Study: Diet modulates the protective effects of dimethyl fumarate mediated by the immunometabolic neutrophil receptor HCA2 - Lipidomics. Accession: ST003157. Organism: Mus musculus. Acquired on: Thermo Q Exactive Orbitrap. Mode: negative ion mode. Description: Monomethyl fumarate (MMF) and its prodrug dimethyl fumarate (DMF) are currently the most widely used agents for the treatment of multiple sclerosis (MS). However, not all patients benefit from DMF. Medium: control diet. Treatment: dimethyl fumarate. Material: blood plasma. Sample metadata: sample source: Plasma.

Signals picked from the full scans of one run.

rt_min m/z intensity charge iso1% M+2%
7.72 2413.6589 1.7e5 - - -
7.72 977.5096 1.4e5 - - -
7.72 745.5025 1.3e5 - - -
7.72 968.5644 6.1e4 - - -
7.77 1698.0936 5.7e5 1 94 -
7.77 1766.0810 4.4e5 1 87 -
7.77 1648.0791 3.9e5 1 92 -
7.77 1835.0679 2.3e5 1 48 -
7.77 1784.0525 2.2e5 1 83 -
7.77 2454.6265 1.5e5 - - -
7.77 2565.5881 1.4e5 1 134 91
7.82 1731.0660 6.6e5 1 107 -
7.82 1681.0457 5.1e5 1 116 -
7.82 703.5403 5.1e5 - - -
7.82 1129.4694 4.9e5 - - -
7.82 1604.0902 4.4e5 1 82 -
7.82 1580.0884 4.2e5 1 103 -
7.82 1799.0547 4.2e5 1 104 -
7.82 2496.5770 3.4e5 1 105 -
7.82 1749.0380 3.0e5 1 99 -
7.82 1673.0843 2.1e5 - - -
7.82 2511.5981 2.0e5 1 150 -
7.82 1868.0395 1.9e5 - - -
7.82 832.5145 1.9e5 - - -
7.82 2655.5639 1.9e5 - - -
7.82 2681.5531 1.7e5 1 61 -
7.82 1734.0631 1.7e5 - - -
7.82 2621.5571 1.6e5 - - -
7.82 2640.5752 1.3e5 1 93 -
7.82 906.5463 7.5e4 - - -
7.87 1775.0490 7.5e5 1 97 -
7.87 2519.5683 5.1e5 1 112 91
7.87 771.5205 3.9e5 1 48 -
7.87 1843.0346 3.8e5 1 94 -
7.87 2545.5855 3.3e5 - - -
7.87 2587.5612 3.2e5 1 114 61
7.87 2487.5973 3.1e5 1 165 -
7.87 2554.5968 2.3e5 1 93 -
7.87 2623.5737 2.1e5 1 127 102
7.87 1765.0316 2.0e5 1 74 -
7.87 1911.0260 1.9e5 - - -
7.87 2591.5902 1.8e5 1 61 109
7.87 942.4971 1.7e5 - - -
7.87 2580.5868 1.4e5 - - -
7.87 2725.5521 1.4e5 - - -
7.87 2463.5962 1.4e5 - - -
7.87 2604.5683 1.3e5 1 109 67
7.87 2653.5667 1.3e5 - - -
7.87 2608.5677 1.1e5 - - -
7.87 2648.5594 1.1e5 1 159 -
7.87 1913.0265 1.0e5 - - -
7.93 1632.1182 7.3e5 1 114 54
7.93 712.4934 6.5e5 1 51 -
7.93 2420.6232 5.6e5 1 121 -
7.93 2457.6453 5.5e5 - - -
7.93 2557.5945 4.4e5 - - -
7.93 847.5979 3.9e5 - - -
7.93 1700.1075 2.9e5 1 136 -
7.93 2549.6219 2.6e5 - - -
7.93 2414.6669 2.2e5 - - -
7.93 2614.5721 2.0e5 - - -
7.93 2455.6286 1.7e5 1 97 -
7.93 1778.0635 1.6e5 - - -
7.93 2600.5788 1.4e5 - - -
7.93 2571.5934 1.3e5 - - -
7.93 2539.5922 1.2e5 - - -
7.93 2472.6135 1.1e5 1 130 -
7.93 2692.5677 1.1e5 1 129 -
7.93 1689.0883 9.3e4 - - -
7.98 1733.0794 6.5e5 1 106 60
7.98 816.5317 6.0e5 1 56 36
7.98 1812.0815 4.9e5 1 87 68
7.98 2389.6624 4.4e5 - - -
7.98 870.5862 4.2e5 1 46 -
7.98 843.5504 2.5e5 - - -
7.98 790.5055 2.5e5 - - -
7.98 908.5638 2.1e5 - - -
7.98 2432.6363 1.8e5 - - -
7.98 2583.6129 1.7e5 - - -
7.98 2568.6046 1.1e5 - - -
7.98 2502.6198 8.8e4 - - -
8.03 1719.0695 5.0e5 1 55 24
8.03 1650.0918 4.9e5 1 91 86
8.03 1019.5101 4.4e5 1 57 -
8.03 1801.0647 3.4e5 1 119 63
8.03 752.5222 3.2e5 1 41 -
8.03 1768.0866 2.7e5 1 74 -
8.03 2396.6219 2.4e5 - - -
8.03 1869.0504 2.1e5 1 94 68
8.03 1880.0628 2.0e5 1 137 -
8.03 2532.5994 2.0e5 1 105 -
8.03 2669.5719 1.7e5 1 61 -
8.03 1949.0621 1.5e5 - - -
8.03 976.5506 1.4e5 - - -
8.03 2650.5838 1.2e5 1 128 -
8.03 2609.5894 1.1e5 - - -
8.09 1683.0641 7.2e5 1 97 -
8.09 762.5739 6.3e5 - - -
8.09 1037.4808 6.1e5 1 45 -
8.09 1098.5106 5.6e5 1 58 23
8.09 1751.0530 5.5e5 1 100 45
8.09 1105.4698 4.0e5 1 44 -
8.09 1166.4992 3.2e5 - - -
8.09 1819.0401 3.1e5 1 86 -
8.09 1590.0664 2.8e5 - - -
8.09 1087.4978 2.3e5 1 58 -
8.09 1887.0238 2.2e5 1 86 -
8.09 880.5320 1.7e5 - - -
8.09 1726.0335 1.6e5 - - -
8.09 1786.0684 1.6e5 1 95 -
8.09 1658.0472 1.4e5 - - -
8.09 1044.5379 1.0e5 - - -
8.09 405.1894 9.8e4 - - -
8.09 362.1665 9.3e4 - - -
8.09 1923.0417 8.2e4 - - -
8.13 736.4934 5.8e5 1 37 -
8.13 1670.0549 2.0e5 1 92 -
8.13 1234.4856 1.5e5 - - -
8.13 926.5913 1.4e5 - - -
8.20 1474.8420 5.5e5 1 77 41
8.20 995.5115 5.0e5 - - -
8.20 804.5203 2.5e5 1 57 -
8.20 778.5410 1.5e5 - - -
8.20 1695.0647 1.1e5 - - -
8.25 1072.4949 4.1e5 - - -
8.25 906.5487 1.3e5 - - -
8.29 784.5512 1.5e5 - - -
8.35 1594.1023 4.8e5 1 88 62
8.35 1675.1062 3.2e5 - - -
8.35 988.5442 3.1e5 - - -
8.35 1544.0883 2.2e5 1 86 -
8.39 850.6943 4.8e5 - - -
8.39 770.5109 4.5e5 - - -
8.39 851.2245 3.5e5 - - -
8.39 1646.0954 2.7e5 - - -
8.39 933.5673 2.2e5 - - -
8.39 908.5181 2.0e5 - - -
8.44 602.4832 5.3e5 - - -
8.44 2495.6550 4.9e5 - - -
8.44 688.4931 4.9e5 1 49 -
8.44 1518.1224 4.1e5 1 66 -
8.44 2439.6735 3.3e5 1 96 97
8.44 737.5373 2.3e5 - - -
8.44 849.9206 2.3e5 - - -
8.44 2831.4381 1.6e5 - - -
8.49 2487.6839 7.7e5 1 154 -
8.49 1689.0985 7.1e5 1 98 71
8.49 1794.0987 6.8e5 - - -
8.49 2384.6923 5.6e5 1 124 -
8.49 760.5592 5.4e5 - - -
8.49 2387.7033 4.7e5 - - -
8.49 820.5727 4.4e5 - - -
8.49 791.4838 4.4e5 1 68 -
8.49 2555.6756 4.2e5 1 143 -
8.49 867.5489 4.1e5 1 59 -
8.49 1665.0920 3.8e5 1 111 -
8.49 2452.6683 3.6e5 1 124 -
8.49 2323.6695 3.6e5 1 137 -
8.49 780.5212 3.0e5 - - -
8.49 2497.6594 2.3e5 - - -
8.49 1757.0824 1.8e5 1 77 -
8.49 2478.6722 1.4e5 - - -
8.49 932.4915 1.1e5 - - -
8.54 745.5033 5.9e5 1 52 -
8.54 1647.1282 4.8e5 1 78 -
8.54 890.5928 4.8e5 1 62 -
8.54 690.5081 4.0e5 - - -
8.54 2521.6605 2.5e5 - - -
8.54 1820.1156 2.3e5 - - -
8.54 2624.6508 2.1e5 - - -
8.61 1818.1047 4.7e5 - - -
8.61 866.5468 2.8e5 - - -
8.61 1630.0950 1.6e5 - - -
8.61 920.6068 1.5e5 - - -
8.66 849.6158 4.5e5 - - -
8.66 721.6111 4.3e5 - - -
8.71 1582.0919 4.3e5 1 112 -
8.71 659.5136 3.8e5 - - -
8.71 940.5322 2.6e5 - - -
8.77 627.4997 6.9e5 - - -
8.77 713.5600 5.9e5 - - -
8.77 830.4959 5.7e5 - - -
8.77 1626.0974 5.4e5 - - -
8.77 1529.1272 2.9e5 - - -
8.83 1622.1374 7.2e5 1 95 -
8.83 897.5522 5.2e5 - - -
8.83 2527.6486 4.7e5 1 58 -
8.83 2413.6671 3.8e5 1 146 -
8.83 908.5644 3.7e5 - - -
8.83 303.2324 2.9e5 - - -
8.83 1599.0982 2.9e5 1 96 -
8.83 810.5668 2.4e5 - - -
8.87 843.5486 5.9e5 - - -
8.87 1554.0761 5.1e5 - - -
8.94 1728.1387 4.4e5 - - -
8.94 2331.6805 3.4e5 - - -
8.99 1535.1089 4.8e5 - - -
9.05 742.4840 7.6e5 - - -
9.10 438.0980 7.0e5 - - -
9.10 1550.0926 6.2e5 1 149 68
9.10 2332.6816 5.3e5 1 66 -
9.10 802.7055 4.5e5 - - -
9.10 689.5609 4.5e5 - - -
9.10 390.0321 4.4e5 - - -
9.10 884.5654 3.8e5 - - -
9.10 257.6290 3.5e5 - - -
9.10 257.5178 2.7e5 - - -
9.10 480.3094 1.4e5 - - -
9.14 688.4913 7.5e5 - - -
9.14 2710.9528 7.3e5 - - -
9.14 260.5269 3.0e5 - - -
9.14 1605.1466 2.4e5 - - -
9.19 819.5492 6.0e5 1 66 36
9.19 674.5140 4.9e5 - - -
9.19 1668.1204 3.4e5 - - -
9.19 1600.1518 3.0e5 1 141 -
9.19 260.4151 2.2e5 - - -
9.19 260.6382 2.2e5 - - -
9.24 872.6024 4.7e5 - - -
9.24 293.1757 2.8e5 - - -
9.24 2454.6624 2.8e5 - - -
9.30 828.6423 6.8e5 - - -
9.30 600.5206 6.3e5 - - -
9.30 2395.7150 5.9e5 1 119 80
9.30 818.5462 5.6e5 - - -
9.30 2480.6657 4.6e5 - - -
9.30 877.5789 4.3e5 - - -
9.30 828.6819 3.4e5 - - -
9.30 2464.7014 3.2e5 - - -
9.30 845.5649 2.6e5 - - -
9.36 1548.0986 7.5e5 1 103 -
9.36 361.1633 5.1e5 - - -
9.36 1696.0951 4.8e5 1 107 -
9.36 1749.1323 4.4e5 - - -
9.36 873.5533 3.9e5 - - -
9.36 1791.1016 3.7e5 - - -
9.36 1622.1336 3.0e5 - - -
9.36 891.5952 2.9e5 - - -
9.36 1679.1324 2.7e5 - - -
9.36 860.5812 2.6e5 - - -
9.36 2505.6755 2.5e5 1 164 -
9.36 932.5660 2.5e5 - - -
9.36 1765.0880 2.4e5 - - -
9.36 832.5493 1.6e5 - - -
9.42 1006.5238 5.3e5 - - -
9.42 834.5285 4.6e5 - - -
9.42 2406.7123 1.8e5 1 151 -
9.47 1692.1416 4.9e5 - - -
9.47 1717.1524 4.3e5 1 88 -
9.47 2474.6920 1.6e5 1 118 -
9.47 811.5331 1.5e5 - - -
9.52 2334.7791 7.1e5 - - -
9.52 782.4960 6.3e5 - - -
9.52 787.5761 6.1e5 - - -
9.52 1580.1690 4.3e5 - - -
9.52 1499.0904 4.1e5 1 58 -
9.52 841.6306 4.0e5 - - -
9.52 921.5673 3.6e5 - - -
9.52 2364.7472 3.2e5 - - -
9.52 1674.1649 3.1e5 - - -
9.52 1662.1697 2.7e5 - - -
9.52 2366.7565 1.8e5 - - -
9.58 2445.7251 6.3e5 1 98 86
9.58 2489.7078 6.2e5 1 78 54
9.58 2458.7369 4.6e5 1 121 -
9.58 2488.6951 2.5e5 - - -
9.58 2466.6995 2.2e5 - - -
9.58 2534.6787 1.8e5 - - -
9.58 2501.7081 1.7e5 1 111 -
9.62 985.4714 6.7e5 - - -
9.62 730.5411 6.0e5 1 42 -
9.62 1761.1177 3.9e5 1 117 -
9.62 2427.6833 3.7e5 1 64 -
9.62 1632.1115 3.6e5 - - -
9.62 2682.6363 3.4e5 - - -
9.62 771.5633 3.4e5 - - -
9.62 2520.6677 3.4e5 1 104 60
9.62 2603.6633 3.3e5 1 126 80
9.62 967.5516 3.1e5 - - -
9.62 2615.6719 3.1e5 1 65 59
9.62 1719.1556 2.8e5 1 110 -
9.62 1678.1262 2.7e5 - - -
9.62 2456.7158 2.6e5 - - -
9.62 1711.0990 2.5e5 1 98 -
9.62 2420.7109 2.4e5 - - -
9.62 2529.6689 2.3e5 1 166 -
9.62 2516.6980 2.2e5 - - -
9.62 2449.7333 2.1e5 - - -
9.62 2513.7027 2.0e5 1 103 -
9.62 2518.6678 1.9e5 - - -
9.62 2658.6460 1.9e5 1 168 -
9.62 2541.6751 1.9e5 - - -
9.62 2670.6432 1.6e5 1 66 -
9.62 2567.6662 1.5e5 - - -
9.69 343.9947 6.8e5 - - -
9.69 920.5642 6.6e5 - - -
9.69 1863.0747 5.2e5 1 70 -
9.69 1805.0990 5.1e5 1 82 58
9.69 1704.1448 3.2e5 1 126 -
9.69 2646.6395 2.5e5 1 81 51
9.69 1663.1769 2.1e5 1 105 91
9.69 2544.6757 2.0e5 1 140 -
9.69 2435.7151 2.0e5 - - -
9.69 2564.6651 1.8e5 - - -
9.69 2588.6641 1.8e5 1 96 93
9.69 1575.1373 1.6e5 - - -
9.69 2451.6911 1.2e5 - - -
9.74 750.5456 6.9e5 - - -
9.74 814.5010 5.6e5 - - -
9.74 1763.1283 4.9e5 1 90 -
9.74 1089.5143 4.5e5 - - -
9.74 808.5119 3.0e5 - - -
9.74 1831.1192 2.2e5 - - -
9.74 1873.0880 1.6e5 1 102 95
9.74 2601.6669 1.3e5 - - -
9.79 899.5673 2.9e5 - - -
9.79 1626.1665 2.7e5 - - -
9.79 2532.6759 2.0e5 - - -
9.79 2508.6817 1.9e5 - - -
9.79 2535.6883 1.4e5 - - -
9.79 2625.6583 1.2e5 - - -
9.79 2510.6812 1.1e5 - - -
9.85 1724.1092 7.0e5 1 135 98
9.85 1713.1130 5.2e5 1 118 58
9.85 1657.1321 5.1e5 1 108 -
9.85 1781.1001 4.0e5 1 86 58
9.85 1683.1445 3.6e5 1 65 -
9.85 1770.0901 3.3e5 - - -
9.85 808.5505 3.2e5 - - -
9.85 1619.1080 2.7e5 1 105 57
9.85 1633.1308 2.7e5 1 122 -
9.85 791.6074 2.1e5 - - -
9.85 1816.1045 1.9e5 - - -
9.85 966.5617 1.8e5 - - -
9.85 1616.1633 1.7e5 - - -
9.85 2633.6515 1.6e5 - - -
9.85 1701.1150 1.5e5 - - -
9.85 2566.6579 1.5e5 - - -
9.85 1655.1345 1.5e5 - - -
9.85 1818.1189 1.4e5 - - -
9.85 2610.6450 1.3e5 - - -
9.85 1723.1283 1.1e5 - - -
9.85 869.6095 1.1e5 - - -
9.89 1065.5137 7.6e5 1 55 -
9.89 867.5969 7.5e5 - - -
9.89 1747.0911 4.7e5 1 156 -
9.89 1032.5397 4.7e5 1 51 -
9.89 976.5517 4.5e5 1 55 -
9.89 1133.5009 3.0e5 - - -
9.89 919.5107 2.1e5 - - -
9.89 1044.5397 2.0e5 - - -
9.89 1849.0883 1.7e5 1 125 -
9.89 1687.0925 1.5e5 - - -
9.89 1886.1025 1.1e5 - - -
9.89 1820.1221 8.7e4 - - -
9.89 1837.0835 8.0e4 - - -
9.96 708.5471 5.2e5 - - -
9.96 845.5283 3.2e5 - - -
9.96 1100.5273 2.4e5 1 49 -
9.96 888.6143 1.7e5 - - -
9.96 1002.5704 1.6e5 - - -
9.96 1001.5678 1.5e5 - - -
9.96 935.5855 1.3e5 - - -
9.96 900.5009 1.2e5 - - -
9.96 1168.5153 1.1e5 - - -
10.01 816.5181 5.2e5 1 53 -
10.01 916.5338 4.4e5 - - -
10.01 938.5358 2.9e5 1 53 -
10.01 832.5139 2.8e5 - - -
10.01 884.5058 2.2e5 - - -
10.01 1006.5230 1.7e5 - - -
10.01 952.4956 1.4e5 - - -
10.01 1074.5101 1.2e5 - - -
10.01 702.5451 8.4e4 - - -
10.07 726.5464 3.9e5 1 49 -
10.07 873.5502 2.2e5 - - -
10.11 948.5564 6.8e5 1 51 14
10.11 1588.1570 5.8e5 1 89 -
10.11 1656.1447 4.2e5 - - -
10.11 1016.5414 3.3e5 1 56 -
10.11 1793.1209 2.2e5 - - -
10.11 1084.5283 1.8e5 - - -
10.11 826.5985 1.3e5 - - -
10.11 1790.1190 1.0e5 - - -
10.11 1710.1199 1.0e5 - - -
10.11 1642.1331 9.9e4 - - -
10.18 923.5839 6.4e5 - - -
10.18 990.5679 5.6e5 1 55 24
10.18 974.5730 5.4e5 1 54 -
10.18 1088.5274 4.5e5 - - -
10.18 762.5673 4.5e5 1 52 -
10.18 806.5391 4.2e5 1 50 -
10.18 910.5802 4.1e5 - - -
10.18 1600.1587 3.7e5 1 91 56
10.18 1626.1723 3.6e5 1 87 -
10.18 767.5436 2.9e5 - - -
10.18 1156.5154 2.6e5 - - -
10.18 1679.1688 2.6e5 - - -
10.18 1736.1319 2.3e5 - - -
10.18 1746.1598 2.0e5 1 95 -
